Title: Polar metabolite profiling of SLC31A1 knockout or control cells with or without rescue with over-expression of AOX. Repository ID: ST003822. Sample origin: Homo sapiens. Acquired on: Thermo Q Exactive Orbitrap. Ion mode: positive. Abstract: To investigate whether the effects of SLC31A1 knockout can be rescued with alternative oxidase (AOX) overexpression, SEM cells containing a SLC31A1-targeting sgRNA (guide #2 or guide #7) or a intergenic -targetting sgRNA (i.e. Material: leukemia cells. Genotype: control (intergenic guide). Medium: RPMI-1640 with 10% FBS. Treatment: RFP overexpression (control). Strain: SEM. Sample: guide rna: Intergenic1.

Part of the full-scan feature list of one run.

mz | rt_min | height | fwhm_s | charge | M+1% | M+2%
519.822 | 17.93 | 1.6e5 | 20 | - | - | -
70.754 | 17.93 | 1.5e5 | 10 | - | - | -
91.420 | 17.93 | 1.3e5 | 13 | - | - | -
89.107 | 17.93 | 1.2e5 | 130 | - | - | -
173.079 | 17.93 | 9.6e4 | 15 | - | - | -
80.085 | 17.93 | 8.7e4 | 13 | - | - | -
297.921 | 17.95 | 3.6e5 | 23 | - | - | -
793.759 | 17.95 | 3.5e5 | 13 | - | - | -
422.884 | 17.95 | 3.5e5 | 23 | - | - | -
583.809 | 17.95 | 3.0e5 | 20 | - | - | -
340.864 | 17.95 | 3.0e5 | 7 | - | - | -
896.280 | 17.95 | 3.0e5 | 13 | - | - | -
897.751 | 17.95 | 2.9e5 | 28 | - | - | -
408.868 | 17.95 | 2.4e5 | 22 | - | - | -
770.306 | 17.95 | 2.3e5 | 15 | 2 | 78 | -
835.753 | 17.95 | 2.0e5 | 16 | - | - | -
75.200 | 17.95 | 2.0e5 | 19 | - | - | -
111.055 | 17.95 | 1.9e5 | 25 | - | - | -
739.309 | 17.95 | 1.8e5 | 25 | - | - | -
697.315 | 17.95 | 1.8e5 | 9 | - | - | -
77.642 | 17.95 | 1.6e5 | 6 | - | - | -
72.757 | 17.95 | 1.5e5 | 26 | - | - | -
73.196 | 17.95 | 1.5e5 | 13 | - | - | -
908.779 | 17.95 | 1.3e5 | 13 | - | - | -
75.199 | 17.95 | 1.2e5 | 26 | - | - | -
169.004 | 17.95 | 1.2e5 | 32 | - | - | -
85.219 | 17.95 | 1.1e5 | 19 | - | - | -
128.965 | 17.98 | 3.2e5 | 25 | - | - | -
168.954 | 17.98 | 3.0e5 | 26 | - | - | -
802.812 | 17.98 | 2.3e5 | 26 | - | - | -
611.864 | 17.98 | 2.2e5 | 19 | - | - | -
885.290 | 17.98 | 2.2e5 | 19 | - | - | -
666.320 | 17.98 | 2.2e5 | 7 | - | - | -
718.828 | 17.98 | 2.1e5 | 28 | - | - | -
805.755 | 17.98 | 2.0e5 | 18 | - | - | -
834.283 | 17.98 | 1.5e5 | 13 | - | - | -
740.812 | 17.98 | 1.5e5 | 25 | - | - | -
82.089 | 17.98 | 1.5e5 | 26 | - | - | -
553.313 | 17.98 | 1.4e5 | 12 | - | - | -
168.888 | 17.98 | 1.4e5 | 26 | - | - | -
689.768 | 17.98 | 1.1e5 | 12 | - | - | -
561.826 | 18.00 | 3.2e5 | 19 | - | - | -
812.299 | 18.00 | 2.9e5 | 18 | - | - | -
854.287 | 18.00 | 2.8e5 | 21 | - | - | -
234.821 | 18.00 | 2.4e5 | 18 | - | - | -
708.307 | 18.00 | 1.9e5 | 10 | - | - | -
124.087 | 18.00 | 1.7e5 | 124 | - | - | -
696.844 | 18.00 | 1.5e5 | 26 | - | - | -
759.814 | 18.00 | 1.5e5 | 7 | - | - | -
274.931 | 18.00 | 1.4e5 | 12 | - | - | -
941.713 | 18.00 | 1.2e5 | 9 | - | - | -
594.803 | 18.03 | 3.6e5 | 19 | - | - | -
123.055 | 18.03 | 3.5e5 | 19 | - | - | -
539.848 | 18.03 | 2.7e5 | 22 | - | - | -
274.788 | 18.03 | 2.4e5 | 19 | - | - | -
721.774 | 18.03 | 2.2e5 | 20 | - | - | -
209.942 | 18.03 | 1.8e5 | 25 | - | - | -
342.896 | 18.03 | 1.6e5 | 25 | - | - | -
217.105 | 18.03 | 1.4e5 | 19 | - | - | -
382.904 | 18.03 | 1.4e5 | 26 | - | - | -
142.967 | 18.03 | 1.2e5 | 16 | - | - | -
75.055 | 18.03 | 1.1e5 | 15 | - | - | -
91.420 | 18.03 | 9.7e4 | 10 | - | - | -
751.766 | 18.05 | 2.9e5 | 18 | - | - | -
519.838 | 18.05 | 2.5e5 | 23 | - | - | -
801.307 | 18.05 | 2.5e5 | 18 | - | - | -
824.761 | 18.05 | 1.5e5 | 23 | - | - | -
843.295 | 18.07 | 1.4e5 | 9 | - | - | -
624.327 | 18.07 | 1.3e5 | 12 | - | - | -
168.954 | 18.10 | 2.6e5 | 15 | - | - | -
888.734 | 18.10 | 2.4e5 | 23 | - | - | -
128.937 | 18.10 | 2.3e5 | 26 | - | - | -
172.153 | 18.10 | 1.7e5 | 111 | - | - | -
114.091 | 18.10 | 1.7e5 | 68 | - | - | -
700.763 | 18.10 | 1.2e5 | 9 | - | - | -
779.826 | 18.10 | 1.2e5 | 13 | - | - | -
128.970 | 18.12 | 2.5e5 | 25 | - | - | -
102.055 | 18.12 | 1.9e5 | 13 | - | - | -
275.034 | 18.12 | 1.2e5 | 12 | - | - | -
378.878 | 18.12 | 1.1e5 | 21 | - | - | -
101.060 | 18.12 | 6.9e4 | 114 | - | - | -
235.015 | 18.15 | 1.8e5 | 13 | - | - | -
695.845 | 18.15 | 1.3e5 | 9 | - | - | -
148.061 | 18.15 | 1.2e5 | 13 | - | - | -
100.112 | 18.15 | 1.2e5 | 16 | - | - | -
202.922 | 18.15 | 6.9e4 | 13 | - | - | -
180.964 | 18.17 | 2.7e5 | 50 | - | - | -
329.004 | 18.17 | 1.6e5 | 119 | - | - | -
484.895 | 18.17 | 1.3e5 | 18 | - | - | -
861.772 | 18.17 | 1.2e5 | 13 | - | - | -
194.118 | 18.17 | 1.1e5 | 16 | - | - | -
160.181 | 18.17 | 7.7e4 | 33 | - | - | -
217.105 | 18.17 | 5.9e4 | 16 | - | - | -
140.972 | 18.20 | 2.8e5 | 55 | - | - | -
286.928 | 18.20 | 1.6e5 | 19 | - | - | -
206.943 | 18.20 | 8.2e4 | 12 | - | - | -
777.791 | 18.20 | 6.6e4 | 10 | - | - | -
273.167 | 18.20 | 6.3e4 | 16 | - | - | -
123.055 | 18.22 | 2.5e5 | 113 | - | - | -
735.804 | 18.22 | 1.2e5 | 6 | - | - | -
